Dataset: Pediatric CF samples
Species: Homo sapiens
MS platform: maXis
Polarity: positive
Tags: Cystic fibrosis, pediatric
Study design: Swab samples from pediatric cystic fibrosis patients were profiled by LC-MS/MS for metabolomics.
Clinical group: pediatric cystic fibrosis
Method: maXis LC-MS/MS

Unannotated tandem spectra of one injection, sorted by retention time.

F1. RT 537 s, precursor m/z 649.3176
mz <- c(337.103, 649.319, 309.278, 338.109, 285.024, 267.010, 593.251, 313.022, 331.027, 314.016, 595.277, 295.008, 239.022, 447.204, 549.261, 221.005, 286.023, 647.336, 493.201, 576.250, 337.064, 301.197, 387.083)
intensity <- c(100, 27, 26, 13, 8, 7, 6, 6, 5, 5, 5, 4, 4, 4, 4, 3, 3, 3, 2, 2, 2, 2, 2)

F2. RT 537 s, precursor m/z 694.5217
mz <- c(309.278, 233.175, 117.090, 175.132, 291.216, 407.295, 447.296, 310.281, 679.494, 692.371, 337.101, 186.122, 349.257, 338.109, 115.076, 563.370, 621.421, 505.330, 133.087, 691.441, 234.179, 483.364, 691.352, 425.311, 176.136, 215.143, 465.343, 694.522)
intensity <- c(100, 96, 87, 64, 59, 35, 30, 24, 23, 21, 19, 19, 18, 18, 17, 17, 15, 15, 14, 14, 14, 14, 13, 13, 13, 13, 12, 11)

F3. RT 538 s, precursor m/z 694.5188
mz <- c(233.175, 175.132, 291.216, 117.091, 157.122, 349.259, 447.290, 407.300, 309.279, 337.112, 563.376, 389.250, 621.413, 691.377, 115.075, 215.145, 691.463, 425.306, 465.345, 523.373, 506.334, 677.450, 137.105, 302.710, 251.195, 235.176, 255.156, 561.366)
intensity <- c(100, 57, 56, 40, 34, 30, 30, 26, 22, 21, 20, 19, 19, 16, 16, 15, 14, 14, 14, 13, 12, 12, 12, 11, 10, 10, 10, 10)

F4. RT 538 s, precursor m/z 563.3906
mz <- c(309.276, 207.134, 207.095, 251.125, 310.278, 267.152, 208.143, 208.102, 249.146, 561.332, 561.409, 165.088, 411.358, 261.113, 247.061, 109.067, 168.075, 325.200, 560.403, 100.117, 325.228, 219.068, 125.093, 488.253, 149.095, 171.061, 185.151, 255.093)
intensity <- c(100, 82, 29, 18, 13, 11, 11, 10, 10, 7, 7, 7, 6, 5, 5, 4, 4, 4, 4, 4, 4, 4, 4, 4, 4, 4, 4, 4)

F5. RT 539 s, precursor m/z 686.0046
mz <- c(175.131, 117.094, 233.178, 337.104, 108.086, 447.287, 621.422, 291.216, 679.466, 425.147, 99.079, 684.484, 495.228, 683.445, 158.136, 367.062, 523.381, 133.087, 293.061, 367.260, 351.062, 615.456, 449.236, 183.148, 481.205, 175.076, 186.122, 442.335)
intensity <- c(100, 75, 30, 30, 26, 24, 21, 19, 18, 18, 17, 16, 16, 15, 14, 13, 13, 13, 12, 12, 12, 12, 11, 11, 11, 11, 11, 11)

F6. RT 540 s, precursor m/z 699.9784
mz <- c(367.064, 699.979, 175.132, 447.290, 423.128, 389.250, 479.191, 186.123, 505.337, 233.175, 157.123, 117.090, 369.077, 425.145, 553.268, 215.143, 331.213, 349.055, 679.459, 563.367, 291.212, 244.168, 184.074, 302.211, 273.189, 480.187, 481.202, 309.278)
intensity <- c(100, 96, 61, 56, 55, 48, 47, 46, 41, 39, 32, 30, 30, 30, 30, 30, 28, 28, 28, 27, 26, 25, 25, 23, 22, 19, 18, 17)

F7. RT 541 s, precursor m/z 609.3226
mz <- c(609.322, 327.224, 309.279, 553.260, 395.360, 328.230, 507.257, 479.264, 413.381, 252.131, 554.272, 359.261, 133.085, 396.369, 263.000, 480.262, 161.042, 497.200, 360.268, 441.125, 480.172, 277.202, 607.430, 203.180, 227.181, 199.049, 386.369, 351.139)
intensity <- c(100, 77, 73, 32, 30, 11, 11, 10, 9, 9, 8, 7, 7, 6, 6, 6, 6, 6, 5, 5, 4, 4, 4, 4, 4, 4, 4, 4)

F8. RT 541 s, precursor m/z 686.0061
mz <- c(175.133, 233.171, 117.093, 291.212, 157.122, 425.142, 351.073, 483.351, 389.249, 158.124, 425.309, 683.497, 101.099, 407.297, 118.092, 199.134, 337.273, 298.278, 369.076, 176.139, 509.408, 139.108, 447.290, 231.155, 271.259, 133.085, 684.451, 684.422)
intensity <- c(100, 69, 66, 63, 41, 38, 36, 30, 29, 29, 29, 28, 26, 26, 25, 24, 24, 23, 23, 23, 22, 22, 22, 22, 21, 20, 19, 19)

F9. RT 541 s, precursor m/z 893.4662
mz <- c(551.318, 552.322, 365.130, 553.317, 877.593, 878.593, 283.262, 891.569, 366.129, 277.216, 311.286, 133.098, 307.259, 890.565, 216.162, 593.335, 335.231, 551.438, 441.252, 350.216, 891.649, 244.237, 479.154, 522.253, 344.195, 375.288, 324.241, 483.391)
intensity <- c(100, 24, 13, 11, 7, 5, 5, 4, 4, 3, 3, 3, 3, 3, 3, 3, 3, 3, 3, 3, 3, 3, 3, 3, 2, 2, 2, 2)

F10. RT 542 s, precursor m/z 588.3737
mz <- c(237.002, 255.012, 209.008, 190.998, 165.020, 311.074, 238.006, 256.019, 210.013, 227.016, 197.006, 586.423, 229.147, 255.055, 171.033, 309.129, 191.999, 312.078)
intensity <- c(100, 54, 50, 16, 12, 10, 7, 5, 4, 4, 4, 3, 3, 3, 2, 2, 2, 2)

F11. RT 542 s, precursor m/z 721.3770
mz <- c(721.375, 184.074, 533.305, 719.380, 593.339, 337.104, 578.515, 594.329, 619.301, 665.308, 227.126, 719.481, 534.308, 401.293, 649.323, 211.058, 718.471, 666.311, 241.145, 169.027, 439.358, 609.255, 685.420, 647.314, 157.174, 365.049, 542.492, 717.460)
intensity <- c(100, 8, 8, 5, 4, 4, 4, 4, 4, 4, 4, 4, 4, 3, 3, 3, 3, 3, 3, 3, 3, 3, 3, 3, 2, 2, 2, 2)

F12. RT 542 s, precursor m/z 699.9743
mz <- c(699.977, 367.062, 175.134, 233.174, 425.141, 186.125, 369.082, 389.249, 479.190, 117.091, 423.134, 505.335, 291.214, 447.290, 197.112, 563.379, 697.494, 621.410, 157.120, 215.143, 448.296, 555.272, 506.340, 481.192, 679.463, 553.264, 273.184, 480.191)
intensity <- c(100, 61, 57, 55, 45, 43, 43, 42, 42, 42, 38, 38, 37, 35, 28, 27, 23, 23, 21, 21, 21, 21, 21, 20, 20, 20, 20, 20)

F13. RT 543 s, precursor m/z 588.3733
mz <- c(237.002, 209.008, 255.012, 190.998, 165.019, 238.005, 210.013, 311.074, 256.015, 192.000, 305.244)
intensity <- c(100, 52, 44, 21, 9, 6, 6, 6, 5, 3, 2)

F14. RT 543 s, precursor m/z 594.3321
mz <- c(594.334, 537.266, 481.201, 538.267, 463.185, 425.144, 591.315, 539.267, 591.391, 419.202, 177.113, 519.254, 203.123, 366.343, 81.028, 255.010, 592.389, 482.209, 425.203, 157.019, 547.380, 213.157, 113.059, 133.084, 592.329, 139.113, 378.250, 125.094)
intensity <- c(100, 97, 34, 20, 19, 14, 11, 10, 9, 9, 8, 8, 7, 7, 7, 7, 7, 6, 6, 6, 6, 6, 6, 6, 6, 6, 6, 6)

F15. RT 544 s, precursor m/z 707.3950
mz <- c(707.398, 365.135, 705.381, 184.071, 337.106, 366.140, 705.479, 185.078, 651.326, 687.485, 279.068, 652.338, 704.487, 195.119, 649.312, 401.278, 115.078, 377.329, 286.225, 235.029, 549.255, 285.218, 338.104, 231.173, 252.159, 509.417, 323.087, 621.407)
intensity <- c(100, 68, 46, 16, 14, 13, 8, 6, 6, 5, 5, 5, 5, 4, 4, 4, 4, 4, 4, 4, 4, 3, 3, 3, 3, 3, 3, 3)

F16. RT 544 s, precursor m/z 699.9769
mz <- c(699.974, 175.133, 367.066, 389.253, 423.126, 233.172, 244.163, 563.377, 447.291, 176.134, 186.122, 369.082, 505.342, 339.291, 479.192, 349.051, 115.074, 184.069, 679.463, 698.467, 425.143, 215.147, 445.270, 564.377, 157.102, 621.426, 291.220, 555.279)
intensity <- c(100, 65, 53, 52, 50, 46, 35, 33, 32, 30, 29, 27, 26, 26, 26, 25, 23, 23, 22, 22, 21, 21, 20, 18, 18, 18, 17, 15)

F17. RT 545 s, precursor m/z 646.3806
mz <- c(643.388, 267.011, 313.017, 644.391, 365.134, 643.469, 337.104, 369.082, 285.026, 249.002, 268.014, 249.150, 193.011, 163.076, 239.021, 397.141, 310.997, 345.208, 217.034, 314.025, 261.122, 644.492, 523.358, 370.090, 220.119, 305.148, 121.101, 307.152)
intensity <- c(100, 74, 63, 63, 51, 29, 21, 19, 17, 16, 13, 13, 12, 12, 9, 9, 9, 9, 9, 8, 8, 8, 8, 8, 7, 7, 7, 7)

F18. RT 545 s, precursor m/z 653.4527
mz <- c(337.103, 651.331, 338.107, 175.129, 651.419, 87.044, 157.124, 203.126, 325.202, 133.084, 233.178, 653.458, 339.109, 556.452, 515.312)
intensity <- c(100, 39, 19, 8, 6, 5, 4, 3, 3, 3, 3, 3, 2, 2, 2)

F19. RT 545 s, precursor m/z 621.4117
mz <- c(337.104, 621.416, 285.025, 239.015, 338.103, 619.427, 358.266, 567.268, 394.198, 549.277, 211.022, 184.072, 313.230, 279.056, 314.238, 285.096, 357.264, 235.036, 393.223, 189.117, 295.077, 212.033, 421.246, 619.515, 149.084, 257.032, 233.149, 323.153)
intensity <- c(100, 88, 28, 26, 26, 24, 21, 21, 18, 18, 18, 17, 16, 16, 16, 14, 14, 14, 14, 12, 12, 12, 11, 10, 10, 10, 10, 9)

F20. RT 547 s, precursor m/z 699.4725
mz <- c(175.132, 699.471, 115.076, 184.071, 367.064, 157.121, 389.248, 423.128, 479.189, 387.233, 447.292, 425.138, 503.321, 505.334, 563.377, 679.459, 609.318, 233.176, 273.181, 696.462, 117.092, 553.258, 611.351, 621.422, 313.199, 407.302, 369.075, 555.269)
intensity <- c(100, 90, 53, 49, 49, 39, 36, 33, 32, 31, 30, 28, 28, 27, 26, 26, 23, 23, 22, 21, 21, 20, 20, 20, 19, 19, 19, 19)

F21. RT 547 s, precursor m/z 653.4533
mz <- c(337.103, 338.107, 651.341, 651.407, 650.310, 339.096, 640.535, 261.114, 233.176, 291.218, 340.112, 336.205, 651.456, 195.133, 99.081, 200.123, 395.256, 283.176, 258.162, 359.200, 117.087, 521.188, 148.084, 124.088, 361.101, 412.231, 133.088, 175.136)
intensity <- c(100, 30, 13, 7, 5, 4, 4, 4, 3, 3, 3, 3, 3, 2, 2, 2, 2, 2, 2, 2, 2, 2, 2, 2, 2, 2, 2, 2)

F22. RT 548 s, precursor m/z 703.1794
mz <- c(184.072, 365.133, 233.174, 701.433, 425.141, 117.091, 369.077, 367.063, 699.480, 175.133, 687.476, 563.368, 555.280, 701.497, 699.982, 423.120, 447.293, 389.237, 481.206, 553.266, 603.406, 479.186, 409.251, 611.332, 157.121, 505.349, 302.193, 349.074)
intensity <- c(100, 76, 71, 65, 59, 49, 49, 40, 39, 36, 30, 29, 26, 25, 24, 24, 23, 22, 22, 21, 21, 19, 19, 18, 17, 17, 15, 14)

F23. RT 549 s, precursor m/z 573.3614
mz <- c(257.029, 211.025, 239.019, 183.028, 571.392, 165.019, 167.034, 365.137, 275.038, 571.329, 139.040, 193.010, 337.106, 258.032, 168.035, 240.022, 241.018, 313.081, 396.374, 213.026, 313.277, 441.189, 261.107, 105.029, 89.058, 203.079, 255.082, 95.049)
intensity <- c(100, 26, 16, 13, 10, 9, 8, 7, 7, 7, 6, 4, 4, 4, 4, 4, 3, 3, 3, 3, 3, 3, 3, 3, 3, 3, 3, 3)

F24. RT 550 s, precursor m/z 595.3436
mz <- c(595.344, 539.282, 465.210, 540.281, 483.216, 259.035, 258.031, 257.029, 409.149, 541.282, 521.266, 593.331, 494.278, 466.221, 165.016, 239.019, 241.021, 493.279, 185.036, 212.025, 437.206, 481.204, 242.024, 199.136, 385.267, 113.097, 170.055)
intensity <- c(100, 17, 7, 5, 2, 2, 1, 1, 1, 1, 1, 1, 1, 1, 1, 1, 1, 1, 1, 1, 1, 1, 1, 1, 1, 1, 1)

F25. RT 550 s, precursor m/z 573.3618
mz <- c(257.028, 239.017, 211.021, 183.025, 258.032, 165.020, 171.028, 275.036, 139.039, 167.031, 193.011, 337.101, 571.401, 259.033, 240.024, 571.351, 151.002, 313.088, 243.017)
intensity <- c(100, 21, 16, 15, 11, 8, 7, 6, 6, 6, 4, 4, 4, 4, 4, 3, 3, 2, 2)

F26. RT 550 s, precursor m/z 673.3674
mz <- c(673.367, 407.202, 617.303, 408.205, 543.228, 618.314, 515.240, 487.192, 561.237, 293.030, 339.030, 519.320, 278.991, 279.116, 277.066, 499.238, 321.015, 371.241, 599.329, 333.126, 481.276, 261.220, 464.368, 163.073, 600.302, 409.226, 671.524, 294.038)
intensity <- c(100, 40, 12, 7, 5, 5, 4, 4, 3, 2, 2, 2, 2, 2, 2, 2, 2, 2, 2, 2, 2, 2, 2, 2, 1, 1, 1, 1)

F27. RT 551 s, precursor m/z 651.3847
mz <- c(278.988, 337.104, 297.000, 250.993, 335.053, 353.057, 232.987, 207.003, 338.105, 409.121, 260.974, 279.989, 263.068, 581.330, 160.998, 269.004, 117.090, 475.236, 465.208, 233.984, 651.387, 649.467, 173.203, 595.340, 312.204, 247.057, 323.315, 123.125)
intensity <- c(100, 75, 51, 35, 35, 31, 23, 22, 21, 17, 13, 10, 10, 8, 8, 7, 7, 7, 7, 7, 6, 6, 5, 5, 5, 5, 4, 4)

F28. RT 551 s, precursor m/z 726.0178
mz <- c(175.133, 233.177, 117.091, 157.120, 723.478, 291.217, 349.254, 723.381, 724.487, 137.103, 244.164, 724.389, 465.333, 407.300, 563.381, 447.297, 603.406, 505.343, 622.425, 234.176, 561.359, 186.122, 621.412, 523.357, 115.075, 361.281, 313.202, 722.443)
intensity <- c(100, 93, 74, 46, 44, 39, 30, 29, 26, 26, 25, 23, 21, 21, 21, 19, 19, 19, 17, 16, 16, 15, 15, 15, 15, 15, 14, 14)

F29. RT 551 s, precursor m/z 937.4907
mz <- c(595.341, 596.349, 597.337, 937.492, 593.336, 283.260, 935.631, 569.251, 935.583, 406.289, 353.223, 109.102, 218.162, 277.209, 234.149, 164.926, 123.117, 149.056, 209.136, 313.225, 347.106, 410.366, 642.311, 454.317, 754.444, 542.276, 639.268, 161.115)
intensity <- c(100, 40, 18, 14, 11, 10, 7, 7, 7, 6, 5, 5, 5, 5, 5, 4, 4, 4, 4, 4, 4, 4, 4, 4, 4, 4, 4, 4)

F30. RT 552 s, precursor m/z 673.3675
mz <- c(673.367, 407.204, 279.122, 543.234, 408.203, 617.308, 251.123, 487.169, 177.032, 618.300, 293.036, 499.233, 571.296, 163.076, 323.076, 127.114, 599.287, 544.251, 277.068, 303.126, 149.059, 305.059, 517.250, 356.837, 353.188, 617.237, 105.070, 671.456)
intensity <- c(100, 48, 10, 8, 8, 8, 7, 5, 5, 4, 3, 3, 3, 3, 3, 3, 3, 3, 3, 2, 2, 2, 2, 2, 2, 2, 2, 2)

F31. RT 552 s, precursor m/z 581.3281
mz <- c(581.331, 479.258, 407.202, 305.135, 525.273, 481.271, 282.277, 508.269, 480.265, 195.125, 111.082, 199.089, 143.106, 469.200, 578.401, 267.129, 286.274, 311.125, 98.065, 283.086, 277.106, 306.144, 350.186, 457.369, 527.331, 408.196, 243.012, 275.073)
intensity <- c(100, 27, 17, 15, 10, 7, 7, 7, 6, 5, 4, 4, 4, 4, 4, 4, 4, 4, 4, 3, 3, 3, 3, 3, 3, 3, 3, 3)

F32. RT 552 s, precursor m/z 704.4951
mz <- c(542.443, 540.462, 543.443, 365.131, 184.072, 702.520, 175.131, 157.121, 541.461, 233.171, 291.214, 351.067, 349.262, 425.311, 563.373, 115.074, 425.146, 366.141, 158.078, 369.078, 563.521, 583.389, 701.522, 195.121, 309.222, 541.404, 339.296, 544.436)
intensity <- c(100, 58, 45, 31, 28, 26, 26, 25, 23, 18, 16, 15, 15, 13, 12, 12, 12, 10, 10, 9, 9, 9, 9, 9, 8, 8, 8, 8)

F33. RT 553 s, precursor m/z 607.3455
mz <- c(607.342, 551.277, 552.282, 553.262, 605.336, 209.079, 477.225, 177.112, 605.412, 213.111, 261.048, 253.034, 289.039, 345.123, 577.366, 142.124, 267.156, 256.200, 349.163, 271.005, 245.052, 153.020, 497.199, 507.275, 154.021, 95.086, 189.035, 236.128)
intensity <- c(100, 22, 18, 15, 14, 13, 10, 8, 8, 8, 7, 7, 7, 7, 7, 6, 6, 6, 6, 6, 6, 6, 6, 6, 5, 5, 5, 5)

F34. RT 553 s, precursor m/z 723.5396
mz <- c(117.091, 175.132, 233.172, 186.123, 721.374, 447.292, 542.440, 157.123, 291.215, 389.250, 215.145, 349.256, 505.336, 679.460, 407.299, 563.380, 465.341, 204.152, 251.182, 244.164, 543.440, 273.191, 331.218, 425.308, 115.078, 558.419, 483.351, 197.118)
intensity <- c(100, 98, 81, 44, 43, 40, 39, 34, 34, 30, 30, 27, 25, 23, 23, 23, 21, 18, 17, 17, 16, 16, 16, 14, 13, 13, 12, 11)

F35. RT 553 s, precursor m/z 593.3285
mz <- c(593.327, 537.268, 257.031, 258.030, 481.203, 591.415, 199.137, 483.223, 538.260, 183.027, 463.187, 391.208, 433.293, 493.269, 464.201, 240.020, 591.335, 157.122, 437.202, 407.136, 419.197, 335.181, 539.284, 287.163, 293.205, 153.061, 165.165, 183.053)
intensity <- c(100, 31, 27, 12, 9, 9, 8, 7, 6, 5, 5, 4, 4, 4, 4, 4, 4, 4, 4, 4, 3, 3, 3, 3, 3, 3, 3, 3)

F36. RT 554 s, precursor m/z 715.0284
mz <- c(175.132, 117.090, 233.176, 575.496, 447.287, 337.111, 563.376, 227.126, 439.116, 625.317, 617.468, 215.136, 712.527, 415.233, 713.463, 157.122, 713.521, 442.336, 576.508, 367.261, 309.227, 678.483, 135.105, 505.319, 204.150, 508.375, 407.294, 186.122)
intensity <- c(100, 82, 52, 25, 18, 18, 17, 17, 16, 16, 15, 15, 15, 15, 15, 14, 14, 14, 14, 13, 13, 12, 12, 12, 12, 11, 11, 11)

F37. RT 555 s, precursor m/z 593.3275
mz <- c(257.028, 593.329, 537.267, 239.016, 539.270, 199.132, 591.423, 183.024, 165.020, 437.222, 258.032, 139.045, 211.021, 465.219, 313.094, 377.250, 243.174, 235.096, 481.220, 493.232, 239.160, 234.125, 591.351, 199.108, 441.398, 163.071, 443.221, 240.061)
intensity <- c(100, 85, 36, 33, 28, 25, 20, 18, 18, 17, 16, 15, 15, 13, 13, 13, 13, 12, 12, 12, 12, 11, 11, 11, 11, 11, 10, 10)

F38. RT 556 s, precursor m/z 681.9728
mz <- c(679.399, 680.402, 365.135, 366.135, 337.101, 271.085, 175.134, 309.279, 133.083, 215.161, 229.147, 177.111, 563.378, 338.105, 289.090, 417.240, 678.442, 87.043, 664.616, 157.123, 564.417, 220.179, 229.035, 662.597)
intensity <- c(100, 47, 14, 4, 4, 4, 4, 3, 3, 3, 3, 3, 3, 2, 2, 2, 2, 2, 2, 2, 2, 2, 2, 2)

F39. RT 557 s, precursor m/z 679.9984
mz <- c(365.132, 677.382, 337.104, 87.045, 366.138, 117.089, 261.169, 678.391, 157.122, 203.130, 233.175, 677.454, 115.073, 229.145, 509.409, 310.282, 319.204, 159.136, 273.210, 505.323, 221.135, 267.179, 197.014, 677.502, 291.211, 533.334, 177.113, 244.162)
intensity <- c(100, 44, 30, 24, 20, 16, 15, 14, 14, 14, 14, 14, 12, 11, 10, 9, 9, 9, 9, 9, 8, 8, 8, 8, 8, 8, 8, 8)

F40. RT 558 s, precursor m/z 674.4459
mz <- c(323.075, 305.064, 277.071, 379.144, 407.201, 295.073, 543.229, 306.065, 333.127, 435.195, 324.074, 617.304, 87.046, 279.131, 205.083, 509.269, 334.139, 250.074, 671.491, 672.450, 231.065, 249.072, 281.030, 425.177, 239.056, 436.205, 352.147, 294.910)
intensity <- c(100, 66, 54, 49, 48, 27, 26, 22, 21, 20, 19, 18, 17, 17, 16, 16, 15, 14, 14, 13, 12, 11, 11, 11, 11, 11, 11, 11)

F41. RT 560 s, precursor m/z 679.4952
mz <- c(365.134, 337.106, 677.382, 117.093, 115.073, 366.141, 203.131, 221.145, 677.491, 309.291, 157.124, 233.175, 175.132, 367.138, 179.115, 316.215, 349.284, 319.209, 131.096, 407.231, 506.353, 241.206, 658.471, 448.193, 192.161, 286.223, 89.060, 261.228)
intensity <- c(100, 39, 37, 20, 19, 19, 17, 16, 16, 15, 15, 14, 13, 13, 11, 11, 11, 11, 10, 9, 9, 9, 9, 9, 9, 9, 8, 8)

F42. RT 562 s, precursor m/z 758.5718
mz <- c(184.073, 755.431, 260.233, 300.287, 243.209, 95.085, 560.509, 722.546, 261.252, 755.576, 755.639, 175.137, 756.560, 248.243, 143.108, 186.075, 109.102, 233.181, 339.286, 231.209, 755.524, 756.483, 542.487, 278.254, 447.285, 545.514, 97.099, 227.161)
intensity <- c(100, 23, 15, 12, 12, 12, 11, 11, 11, 10, 10, 9, 9, 8, 8, 7, 7, 7, 7, 7, 7, 7, 7, 7, 7, 6, 6, 6)

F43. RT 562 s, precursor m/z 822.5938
mz <- c(309.277, 215.130, 822.588, 820.635, 259.149, 397.328, 251.093, 184.077, 321.245, 243.178, 157.132, 310.238, 505.364, 135.116, 517.349, 293.207, 101.093, 193.115, 192.155, 310.283, 373.211, 342.199, 311.273, 227.233, 155.073, 285.094, 460.312, 745.437)
intensity <- c(100, 86, 22, 14, 12, 11, 10, 9, 9, 8, 8, 8, 8, 8, 8, 8, 8, 8, 8, 8, 8, 7, 7, 7, 7, 7, 7, 7)

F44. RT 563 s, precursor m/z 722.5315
mz <- c(585.419, 115.077, 233.173, 175.131, 117.093, 116.075, 231.157, 271.189, 505.331, 387.236, 291.219, 289.201, 215.140, 445.282, 503.314, 703.515, 261.102, 586.406, 719.500, 563.364, 297.288, 157.123, 164.133, 311.191, 447.298, 281.139, 702.490, 82.071)
intensity <- c(100, 77, 77, 72, 60, 58, 57, 53, 53, 52, 51, 50, 47, 44, 43, 36, 33, 33, 33, 31, 30, 29, 27, 26, 26, 26, 25, 25)

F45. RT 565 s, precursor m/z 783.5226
mz <- c(184.072, 783.525, 780.558, 781.558, 309.272, 133.085, 417.365, 211.171, 781.526, 585.414, 185.080, 227.165, 417.320, 125.002, 273.202, 721.476, 350.253, 233.165, 289.241, 419.281, 137.104, 311.295, 87.044, 781.391, 591.900, 254.070, 292.231, 149.064)
intensity <- c(100, 24, 11, 6, 5, 5, 4, 4, 4, 4, 4, 4, 4, 3, 3, 3, 3, 3, 3, 3, 3, 3, 3, 3, 3, 3, 3, 2)

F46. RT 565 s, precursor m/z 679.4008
mz <- c(679.402, 365.133, 677.384, 337.105, 623.342, 662.602, 677.439, 181.131, 165.058, 422.257, 624.333, 418.336, 371.287, 499.355, 101.059, 157.125, 175.125, 433.231, 367.065, 275.196, 231.213, 395.207, 643.463, 507.367, 496.302, 513.305, 177.084, 676.493)
intensity <- c(100, 32, 22, 15, 11, 9, 9, 6, 6, 6, 5, 5, 5, 5, 5, 5, 5, 5, 4, 4, 4, 4, 4, 4, 4, 4, 4, 4)

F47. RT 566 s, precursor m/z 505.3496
mz <- c(505.352, 309.279, 310.281, 503.332, 135.117, 199.131, 503.390, 110.106, 126.064, 413.206, 483.355, 464.379, 311.288, 170.082, 402.223, 491.352, 124.124, 320.871, 173.020, 366.291, 201.117, 251.124, 349.173)
intensity <- c(100, 37, 11, 10, 9, 9, 6, 6, 5, 5, 5, 5, 5, 5, 5, 4, 4, 4, 4, 4, 4, 4, 4)

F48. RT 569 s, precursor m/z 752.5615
mz <- c(175.133, 233.173, 117.090, 291.216, 157.124, 186.122, 465.339, 215.143, 563.377, 389.251, 137.108, 447.291, 407.303, 302.207, 752.566, 176.137, 115.075, 244.165, 425.315, 500.373, 349.257, 505.337, 621.421, 204.150, 616.455, 159.138, 483.345, 680.466)
intensity <- c(100, 87, 65, 55, 32, 26, 23, 22, 22, 20, 19, 17, 17, 17, 16, 15, 15, 14, 14, 13, 13, 13, 12, 11, 11, 10, 10, 9)

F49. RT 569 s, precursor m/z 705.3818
mz <- c(705.381, 476.239, 184.074, 649.315, 361.159, 117.087, 563.377, 362.165, 703.530, 339.284, 186.122, 233.175, 305.057, 702.510, 703.471, 115.078, 631.304, 702.457, 447.298, 703.446, 325.275, 468.806, 407.125, 375.185, 680.476, 323.063, 321.065, 447.198)
intensity <- c(100, 16, 13, 7, 7, 5, 4, 4, 4, 4, 4, 4, 3, 3, 3, 3, 3, 3, 3, 3, 3, 3, 3, 3, 3, 2, 2, 2)

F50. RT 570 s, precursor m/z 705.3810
mz <- c(705.380, 184.073, 361.161, 563.375, 365.133, 366.140, 505.332, 649.323, 476.233, 702.956, 447.194, 703.543, 273.185, 115.073, 339.289, 309.225, 702.462, 389.243, 340.286, 249.007, 233.170, 679.474, 175.133, 379.136, 380.243, 467.311, 329.011, 291.207)
intensity <- c(100, 25, 15, 15, 14, 14, 13, 12, 12, 11, 10, 10, 9, 9, 8, 8, 8, 8, 8, 8, 8, 8, 7, 6, 6, 6, 6, 6)

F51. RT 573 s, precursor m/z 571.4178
mz <- c(571.417, 133.084, 217.106, 569.452, 467.304, 317.174, 157.098, 569.396, 135.043, 395.327, 151.111, 349.316, 554.425, 411.376, 266.256, 191.174, 333.138, 412.378, 341.299, 137.057, 383.319, 506.374, 261.105, 448.420, 155.099, 536.427, 267.153, 444.377)
intensity <- c(100, 14, 13, 13, 9, 8, 8, 8, 8, 8, 7, 7, 7, 7, 7, 7, 7, 7, 7, 7, 6, 6, 6, 6, 6, 5, 5, 5)
